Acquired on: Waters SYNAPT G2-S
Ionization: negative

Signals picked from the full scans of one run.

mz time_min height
395.304 19.24 2.6e2
227.075 19.24 2.5e2
367.895 19.29 3.5e2
584.777 19.29 3.1e2
207.073 19.29 3.0e2
382.165 19.29 2.9e2
341.134 19.29 2.9e2
580.831 19.29 2.8e2
772.745 19.29 2.2e2
730.759 19.37 3.2e2
724.819 19.37 3.1e2
333.930 19.37 3.0e2
249.978 19.37 2.9e2
299.915 19.37 2.6e2
428.943 19.42 3.0e2
582.845 19.42 2.7e2
352.907 19.47 3.1e2
187.088 19.52 3.2e2
792.432 19.52 2.1e2
145.045 19.52 2.0e2
